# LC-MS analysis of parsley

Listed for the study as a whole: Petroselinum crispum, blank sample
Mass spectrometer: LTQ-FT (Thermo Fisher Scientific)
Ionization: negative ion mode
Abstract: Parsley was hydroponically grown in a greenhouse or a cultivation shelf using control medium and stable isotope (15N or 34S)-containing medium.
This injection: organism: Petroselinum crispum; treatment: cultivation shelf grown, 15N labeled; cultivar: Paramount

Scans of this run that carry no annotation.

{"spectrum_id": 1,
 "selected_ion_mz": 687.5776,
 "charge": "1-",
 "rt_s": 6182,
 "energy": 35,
 "mz": [603.5059, 641.6615, 643.5020, 651.6121, 655.3738, 659.3533, 669.5258],
 "rel": [58, 999, 256, 30, 53, 51, 96]}

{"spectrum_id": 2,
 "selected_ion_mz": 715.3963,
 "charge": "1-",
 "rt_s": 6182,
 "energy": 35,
 "mz": [255.2111, 283.2368, 285.2141, 287.3150, 299.1011, 315.2150, 327.2432, 329.2761, 343.2730, 355.0743, 357.2562, 359.2524, 373.0515, 375.2054, 387.0189, 403.2170, 405.1187, 461.3501, 467.2564, 472.6848, 473.3683, 611.4928, 621.3591, 638.5438, 639.5385, 654.6196, 655.5365, 665.5323, 670.3401, 671.6171, 679.4881, 682.7397, 683.4459, 696.9833, 697.5962, 699.7367],
 "rel": [38, 38, 40, 50, 129, 70, 104, 60, 72, 63, 46, 56, 52, 39, 81, 196, 43, 110, 35, 101, 374, 499, 86, 105, 475, 41, 165, 122, 50, 150, 33, 217, 999, 104, 231, 140]}

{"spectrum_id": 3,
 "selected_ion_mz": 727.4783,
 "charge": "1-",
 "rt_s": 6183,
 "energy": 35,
 "mz": [285.2233, 313.2850, 389.4164, 431.3659, 471.3439, 489.3378, 580.6284, 581.7170, 655.7498, 662.8900, 672.2672, 681.4916, 683.3484, 689.4547, 691.2408, 708.9240, 709.6625, 711.9126],
 "rel": [53, 62, 39, 153, 43, 32, 81, 999, 39, 56, 42, 33, 179, 40, 45, 69, 154, 38]}

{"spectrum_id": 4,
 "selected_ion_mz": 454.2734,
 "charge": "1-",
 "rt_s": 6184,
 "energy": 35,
 "mz": [408.2619, 409.3060, 435.8586],
 "rel": [999, 33, 35]}

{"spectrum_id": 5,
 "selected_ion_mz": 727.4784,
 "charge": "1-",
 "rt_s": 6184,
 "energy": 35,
 "mz": [285.2864, 313.2262, 403.3341, 413.4049, 415.3670, 431.4149, 516.9305, 555.1387, 563.7390, 580.5370, 581.5807, 589.5566, 635.6962, 639.3796, 642.8919, 645.0823, 649.8071, 655.6305, 659.4227, 662.9534, 665.4380, 668.3740, 673.0422, 681.0430, 683.5523, 684.5517, 691.8168, 695.7073, 709.4133, 710.3648, 711.6329],
 "rel": [56, 58, 34, 76, 50, 131, 51, 33, 51, 97, 999, 35, 33, 92, 70, 32, 42, 77, 39, 51, 50, 31, 34, 39, 84, 34, 43, 44, 262, 73, 49]}

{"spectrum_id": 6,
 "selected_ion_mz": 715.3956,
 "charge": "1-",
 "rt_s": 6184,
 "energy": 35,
 "mz": [244.1799, 257.1851, 273.2091, 299.1990, 315.1459, 327.1275, 329.2048, 343.1536, 358.4117, 359.1832, 375.3192, 387.1795, 402.3168, 403.3018, 405.2844, 460.3199, 464.9929, 473.3559, 610.8810, 611.6432, 621.5157, 638.9008, 639.5519, 654.3845, 655.5615, 665.5284, 669.2794, 670.6012, 671.5419, 679.3341, 682.3320, 683.4866, 696.7255, 697.4182, 698.2390, 699.5810],
 "rel": [35, 41, 58, 135, 103, 107, 53, 56, 41, 153, 50, 121, 34, 137, 47, 47, 33, 671, 118, 591, 66, 160, 429, 51, 267, 128, 40, 109, 206, 60, 151, 999, 45, 290, 43, 233]}

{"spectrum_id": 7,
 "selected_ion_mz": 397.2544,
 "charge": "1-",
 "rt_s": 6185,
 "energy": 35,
 "mz": [203.1517, 213.9973, 239.1069, 247.2174, 278.7480, 309.2307, 313.1193, 319.3300, 323.3771, 331.2021, 333.1424, 337.3328, 339.1825, 351.3901, 353.3629, 355.2653, 360.9699, 368.8007, 377.3586, 379.0998, 380.3933, 389.3264, 390.9926],
 "rel": [52, 50, 63, 39, 64, 156, 243, 207, 70, 70, 59, 84, 362, 591, 999, 66, 39, 54, 95, 891, 67, 80, 37]}

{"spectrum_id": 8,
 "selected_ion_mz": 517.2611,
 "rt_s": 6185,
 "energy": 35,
 "mz": [265.1122, 266.2961, 433.4709, 459.4832, 463.4376, 473.0276, 475.3986, 476.5030, 479.4396, 481.4813, 498.4733, 499.4577, 501.6068, 502.3310],
 "rel": [56, 60, 341, 67, 999, 111, 359, 65, 77, 37, 39, 252, 58, 87]}

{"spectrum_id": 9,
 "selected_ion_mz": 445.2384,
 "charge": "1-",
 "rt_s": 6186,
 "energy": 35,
 "mz": [131.9398, 143.1864, 176.9922, 195.1942, 207.1145, 221.1835, 226.1610, 229.1916, 247.1062, 249.2542, 252.9758, 255.2173, 275.1595, 277.2659, 295.0096, 318.3448, 346.3487, 354.1447, 363.2131, 364.4135, 373.1664, 375.2366, 381.0935, 385.3490, 389.4000, 391.3712, 399.6635, 400.4725, 401.2510, 407.4259, 408.3667, 409.2819, 417.4603, 425.2350, 426.2620, 427.3665],
 "rel": [56, 58, 126, 100, 66, 53, 49, 46, 135, 134, 133, 111, 87, 135, 103, 62, 45, 57, 54, 64, 71, 87, 999, 93, 443, 46, 135, 236, 813, 340, 527, 224, 246, 75, 305, 240]}

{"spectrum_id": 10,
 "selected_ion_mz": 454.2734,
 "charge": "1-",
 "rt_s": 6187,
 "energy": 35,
 "mz": [407.3386, 408.3275, 409.4028, 435.3530, 436.1747],
 "rel": [239, 999, 53, 41, 33]}

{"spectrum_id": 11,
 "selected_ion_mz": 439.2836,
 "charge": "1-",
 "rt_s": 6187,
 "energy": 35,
 "mz": [311.2879, 367.3044, 377.4260, 379.4088, 395.4196, 403.3280, 421.4902],
 "rel": [37, 61, 50, 67, 122, 139, 999]}

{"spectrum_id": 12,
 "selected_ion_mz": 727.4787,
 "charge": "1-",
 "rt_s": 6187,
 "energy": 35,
 "mz": [285.2403, 413.2880, 431.2902, 581.3951, 641.3755, 673.1556, 681.4595, 683.7937, 709.1332, 709.8223],
 "rel": [60, 85, 150, 999, 32, 33, 43, 74, 108, 91]}

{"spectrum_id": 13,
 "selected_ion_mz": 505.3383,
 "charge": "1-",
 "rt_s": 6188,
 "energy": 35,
 "mz": [428.4018, 431.1215, 459.5064, 461.4056, 462.4478, 486.2753, 487.2327, 489.3806, 490.5159],
 "rel": [36, 42, 999, 223, 35, 45, 111, 42, 35]}

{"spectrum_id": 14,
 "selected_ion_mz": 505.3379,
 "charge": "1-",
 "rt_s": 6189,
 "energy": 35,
 "mz": [459.4391, 461.4004, 469.0723, 487.2951, 488.5900, 489.7845],
 "rel": [999, 165, 42, 46, 32, 34]}

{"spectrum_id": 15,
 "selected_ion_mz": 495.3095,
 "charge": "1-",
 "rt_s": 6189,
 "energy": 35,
 "mz": [183.0108, 185.2191, 226.9138, 259.2503, 381.3340, 409.7110, 431.0296, 431.6862, 449.4845, 451.5187, 460.3500, 463.3775, 476.5720, 477.4786, 478.4873, 479.4868],
 "rel": [255, 48, 47, 42, 61, 48, 686, 68, 53, 222, 33, 64, 256, 999, 211, 59]}

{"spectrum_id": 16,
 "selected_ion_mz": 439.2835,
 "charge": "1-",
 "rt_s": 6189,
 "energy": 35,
 "mz": [265.2971, 297.0961, 394.3174, 395.4239, 403.4570, 421.3773],
 "rel": [51, 34, 31, 144, 246, 999]}

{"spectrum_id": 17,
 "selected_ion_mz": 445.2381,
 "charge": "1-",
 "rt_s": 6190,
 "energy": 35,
 "mz": [221.1459, 253.1830, 285.1001, 351.2780, 356.3625, 359.2895, 370.9263, 381.1196, 384.3266, 388.3756, 389.2673, 391.2241, 398.4100, 400.3367, 401.4524, 407.2372, 408.1027, 409.1463, 413.2172, 417.2765, 426.7530, 430.2642],
 "rel": [45, 53, 34, 64, 36, 65, 41, 999, 55, 147, 155, 206, 40, 303, 553, 684, 86, 497, 85, 162, 205, 145]}

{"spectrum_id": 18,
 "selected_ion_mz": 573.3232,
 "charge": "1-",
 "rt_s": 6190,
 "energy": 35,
 "mz": [519.4619, 555.6547],
 "rel": [999, 44]}

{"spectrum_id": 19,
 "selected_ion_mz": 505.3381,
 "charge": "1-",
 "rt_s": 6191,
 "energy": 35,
 "mz": [445.2876, 459.4921, 460.3719, 461.4708, 486.4179, 487.4805, 488.6598, 489.4740],
 "rel": [32, 999, 31, 186, 48, 93, 54, 39]}

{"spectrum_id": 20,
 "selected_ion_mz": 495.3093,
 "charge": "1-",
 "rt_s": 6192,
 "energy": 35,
 "mz": [166.9803, 182.1037, 183.0591, 184.8456, 241.0175, 311.2123, 326.9117, 353.4071, 381.6645, 407.0521, 409.4843, 415.1777, 419.0391, 423.4841, 431.0552, 431.7495, 432.4872, 433.5092, 437.4914, 449.4489, 451.5280, 466.6792, 476.6828, 477.5319, 478.4408, 479.6764, 480.4303],
 "rel": [38, 79, 559, 31, 170, 86, 50, 53, 41, 48, 91, 38, 52, 50, 571, 102, 41, 222, 46, 98, 250, 104, 335, 999, 185, 65, 59]}

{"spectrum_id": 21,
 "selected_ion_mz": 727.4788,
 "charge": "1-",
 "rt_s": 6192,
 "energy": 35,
 "mz": [413.3824, 431.2517, 432.3401, 475.4446, 563.7827, 581.4918, 582.6309, 681.1829, 684.5249, 709.5965, 710.7029],
 "rel": [62, 193, 63, 30, 36, 999, 407, 32, 36, 177, 64]}

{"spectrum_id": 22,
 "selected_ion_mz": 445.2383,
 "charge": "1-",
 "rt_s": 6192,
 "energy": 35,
 "mz": [141.0771, 198.1036, 216.2257, 247.3136, 249.0488, 299.1962, 311.2058, 340.6517, 354.1251, 355.3022, 358.2104, 371.2525, 381.1112, 387.0446, 389.8221, 395.3048, 400.3120, 401.4927, 402.6972, 407.7308, 409.1481, 409.7905, 413.3214, 416.7221, 424.9496, 426.4468, 427.5145, 428.7037, 429.7741, 438.0191, 439.4790],
 "rel": [35, 57, 74, 44, 100, 71, 70, 125, 55, 52, 48, 38, 999, 68, 277, 83, 213, 582, 116, 213, 146, 153, 249, 33, 33, 248, 235, 84, 37, 43, 230]}

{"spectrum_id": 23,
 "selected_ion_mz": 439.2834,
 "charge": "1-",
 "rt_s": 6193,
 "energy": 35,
 "mz": [221.0847, 297.2253, 341.3770, 354.7461, 366.4294, 376.6707, 377.8075, 381.2991, 395.2163, 403.3589, 411.3719, 412.1286, 420.3237, 421.3682, 430.7849],
 "rel": [36, 80, 41, 88, 55, 41, 79, 85, 306, 83, 51, 57, 97, 999, 41]}

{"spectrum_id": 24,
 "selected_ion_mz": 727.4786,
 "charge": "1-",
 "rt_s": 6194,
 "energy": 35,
 "mz": [285.2968, 413.4645, 431.4586, 581.6175, 582.6474, 641.6931, 709.6039, 710.5519],
 "rel": [103, 82, 149, 999, 275, 31, 170, 67]}

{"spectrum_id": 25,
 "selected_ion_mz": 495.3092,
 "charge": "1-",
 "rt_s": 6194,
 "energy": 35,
 "mz": [182.9376, 184.9368, 381.4165, 407.4749, 431.0540, 433.6672, 449.3406, 451.6664, 459.4565, 476.4403, 477.4798, 478.4404, 479.3849, 480.2740],
 "rel": [999, 41, 43, 33, 315, 137, 90, 116, 34, 139, 679, 158, 105, 55]}

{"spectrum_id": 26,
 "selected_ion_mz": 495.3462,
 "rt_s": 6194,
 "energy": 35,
 "mz": [182.0240, 183.0870, 423.3866, 431.0590, 449.5360, 450.4287, 451.5187, 453.3956, 459.5121, 476.4440, 477.3940, 478.2560, 479.3421, 480.3669],
 "rel": [58, 999, 99, 456, 64, 52, 59, 34, 54, 273, 555, 178, 78, 128]}

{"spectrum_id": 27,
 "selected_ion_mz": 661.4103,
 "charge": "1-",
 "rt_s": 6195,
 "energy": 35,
 "mz": [213.2132, 218.2079, 233.0840, 261.1272, 270.8510, 289.1531, 302.9051, 311.1156, 341.2046, 346.7820, 393.2959, 418.1727, 433.4492, 437.2619, 461.4561, 473.6640, 539.4776, 541.2515, 557.5292, 573.4045, 577.0605, 581.3282, 585.4774, 587.6841, 597.0014, 597.6859, 599.7084, 600.6736, 615.3819, 617.2374, 625.5411, 626.1617, 643.4798, 645.3504, 646.3178],
 "rel": [35, 40, 35, 49, 46, 34, 55, 32, 93, 46, 78, 64, 357, 57, 108, 89, 159, 51, 95, 50, 55, 38, 35, 112, 127, 114, 249, 65, 249, 602, 198, 42, 999, 174, 168]}

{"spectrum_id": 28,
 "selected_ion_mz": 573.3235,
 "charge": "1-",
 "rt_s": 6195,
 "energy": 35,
 "mz": [519.5186, 529.2800, 555.6216],
 "rel": [999, 30, 46]}

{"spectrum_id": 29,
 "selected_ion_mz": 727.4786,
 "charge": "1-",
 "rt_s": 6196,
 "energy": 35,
 "mz": [267.3068, 285.3145, 413.2452, 431.3913, 432.3589, 459.4957, 563.4804, 581.5072, 582.5118, 641.7339, 683.5427, 709.5535, 710.6763],
 "rel": [31, 58, 93, 166, 61, 33, 43, 999, 317, 40, 44, 169, 109]}

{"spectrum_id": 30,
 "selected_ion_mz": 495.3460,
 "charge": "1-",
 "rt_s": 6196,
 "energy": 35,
 "mz": [139.0905, 183.0421, 283.0825, 431.1155, 433.2575, 449.4458, 451.2877, 476.7995, 477.5239, 478.5134, 479.5268, 480.3058, 495.3417],
 "rel": [59, 999, 46, 380, 47, 36, 187, 353, 514, 126, 30, 90, 34]}

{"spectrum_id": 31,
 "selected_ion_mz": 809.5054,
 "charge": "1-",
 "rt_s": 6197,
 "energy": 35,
 "mz": [239.0595, 251.0856, 275.2065, 287.0081, 294.2883, 399.3187, 405.4977, 423.2507, 465.3961, 469.3574, 485.7835, 486.5000, 499.5565, 521.7491, 567.3809, 610.5934, 632.4913, 640.2421, 641.5650, 661.4338, 702.7617, 704.8545, 707.6226, 725.0580, 731.0724, 747.3696, 759.7565, 761.6804, 762.5977, 763.4255, 772.3171, 773.6104, 776.6656, 789.8200, 790.9116, 791.6739],
 "rel": [211, 137, 235, 88, 285, 123, 100, 321, 105, 108, 122, 161, 100, 113, 93, 184, 469, 153, 263, 138, 91, 152, 392, 114, 242, 126, 175, 127, 131, 999, 163, 336, 123, 96, 703, 604]}

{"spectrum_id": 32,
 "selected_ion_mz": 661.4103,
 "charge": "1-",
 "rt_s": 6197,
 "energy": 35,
 "mz": [204.9276, 247.0695, 249.3022, 251.0057, 261.2638, 277.2049, 287.2201, 304.9402, 347.1968, 375.2720, 417.0627, 418.5098, 419.2945, 475.4332, 515.6009, 539.4579, 557.1164, 561.4046, 569.8873, 574.3399, 579.5952, 585.2341, 587.2638, 597.3570, 599.5916, 615.3083, 617.2347, 618.2214, 619.6806, 625.2125, 626.4896, 643.2837, 643.8895, 645.3861, 646.8248, 650.6052],
 "rel": [52, 114, 78, 37, 70, 77, 69, 80, 50, 39, 38, 43, 118, 55, 40, 228, 108, 55, 51, 53, 64, 64, 54, 348, 58, 479, 197, 262, 44, 136, 43, 999, 97, 205, 151, 43]}

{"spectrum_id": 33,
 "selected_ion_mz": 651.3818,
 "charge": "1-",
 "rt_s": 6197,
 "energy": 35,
 "mz": [394.9963, 396.2786, 403.9948, 495.2253, 505.3110, 534.5060, 537.2407, 556.2294, 567.7465, 579.3881, 583.6929, 589.0666, 589.9781, 591.6385, 595.5567, 597.3806, 605.4753, 606.7053, 623.5181, 632.6661, 633.4955, 634.8676],
 "rel": [65, 35, 31, 34, 40, 33, 36, 37, 49, 47, 34, 52, 63, 34, 194, 999, 107, 38, 55, 89, 193, 32]}

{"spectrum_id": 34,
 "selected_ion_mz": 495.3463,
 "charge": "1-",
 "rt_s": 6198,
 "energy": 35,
 "mz": [139.0803, 183.0113, 185.0336, 423.2025, 431.0421, 437.4326, 449.9458, 459.3785, 476.3993, 477.4294, 478.4893, 479.3212, 480.3116],
 "rel": [36, 999, 41, 95, 717, 58, 60, 136, 117, 798, 120, 40, 111]}

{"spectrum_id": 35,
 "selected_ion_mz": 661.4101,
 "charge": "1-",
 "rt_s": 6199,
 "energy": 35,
 "mz": [311.3074, 333.2207, 349.6896, 394.3577, 418.4371, 419.1655, 433.3597, 445.3701, 457.0830, 492.4012, 497.4568, 508.0966, 539.4138, 541.2299, 557.3624, 577.3876, 579.5461, 589.5670, 590.1719, 597.1409, 599.9200, 601.7814, 607.0475, 615.2909, 617.6264, 619.4686, 625.3046, 626.4196, 627.6546, 629.6811, 630.3798, 633.4023, 642.7903, 643.5245, 645.4277, 646.2319],
 "rel": [70, 97, 157, 148, 123, 220, 196, 58, 74, 56, 130, 60, 202, 68, 316, 82, 210, 167, 62, 490, 173, 191, 59, 615, 539, 130, 122, 170, 110, 94, 73, 89, 107, 999, 197, 83]}

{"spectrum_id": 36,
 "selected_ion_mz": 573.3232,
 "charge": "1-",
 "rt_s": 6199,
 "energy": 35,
 "mz": [519.4980],
 "rel": [999]}

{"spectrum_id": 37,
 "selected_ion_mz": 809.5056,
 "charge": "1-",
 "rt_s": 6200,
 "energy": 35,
 "mz": [249.1962, 250.2852, 267.0519, 276.1435, 293.3335, 338.3415, 435.0601, 457.6613, 478.4053, 496.3199, 497.2664, 497.9183, 512.3010, 515.5984, 531.1211, 547.0807, 556.2809, 565.6900, 672.2422, 683.3577, 685.4088, 705.8681, 725.2343, 733.3438, 734.9775, 746.8618, 750.8033, 761.9960, 763.0298, 763.6453, 765.5496, 771.0582, 772.7078, 789.6177, 790.8441, 791.6474],
 "rel": [580, 395, 166, 131, 470, 223, 236, 160, 189, 339, 138, 186, 149, 196, 351, 156, 169, 254, 293, 150, 147, 190, 157, 226, 164, 173, 158, 639, 475, 999, 730, 182, 196, 217, 419, 444]}

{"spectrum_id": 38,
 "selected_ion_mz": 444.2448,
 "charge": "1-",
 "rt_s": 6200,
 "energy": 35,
 "mz": [137.1575, 161.8907, 163.9673, 178.9669, 196.1980, 284.3047, 293.0864, 297.2236, 330.2722, 343.1752, 344.6573, 349.3216, 353.0839, 372.2215, 375.1776, 376.1486, 381.4185, 384.2278, 385.2818, 387.3990, 388.2381, 389.2770, 399.4293, 400.2705, 402.2007, 407.5027, 408.2751, 424.7947, 425.5191, 426.3847, 428.8318, 430.4919, 438.1603],
 "rel": [34, 32, 43, 113, 49, 48, 35, 54, 46, 75, 58, 75, 57, 50, 37, 33, 244, 67, 164, 400, 79, 61, 999, 366, 40, 100, 176, 108, 566, 33, 79, 79, 50]}

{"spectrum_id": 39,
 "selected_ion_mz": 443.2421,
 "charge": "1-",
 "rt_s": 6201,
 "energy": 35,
 "mz": [137.0677, 149.0948, 253.0529, 257.2660, 271.2731, 274.2475, 277.2708, 278.2666, 293.2613, 331.0497, 348.3905, 349.7139, 372.7062, 374.9792, 385.3055, 387.2415, 389.3755, 390.3065, 398.1751, 399.4479, 406.8531, 407.4852, 424.6709, 437.3402],
 "rel": [40, 35, 56, 45, 73, 36, 55, 32, 50, 138, 129, 38, 62, 58, 60, 302, 171, 69, 220, 985, 173, 999, 231, 67]}

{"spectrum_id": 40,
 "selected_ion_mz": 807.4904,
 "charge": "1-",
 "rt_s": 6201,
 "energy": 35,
 "mz": [249.3103, 252.9907, 275.3441, 277.2871, 293.3470, 484.8172, 511.1908, 525.3754, 529.2587, 731.7125, 733.4839, 743.0521, 747.4033, 749.9634, 760.4852, 761.4191, 762.7809, 768.4421, 769.1330, 771.6758, 775.7060, 778.8343, 789.1862, 789.9262],
 "rel": [446, 58, 286, 48, 999, 63, 178, 45, 182, 31, 51, 49, 39, 57, 745, 613, 43, 44, 37, 41, 40, 59, 184, 31]}
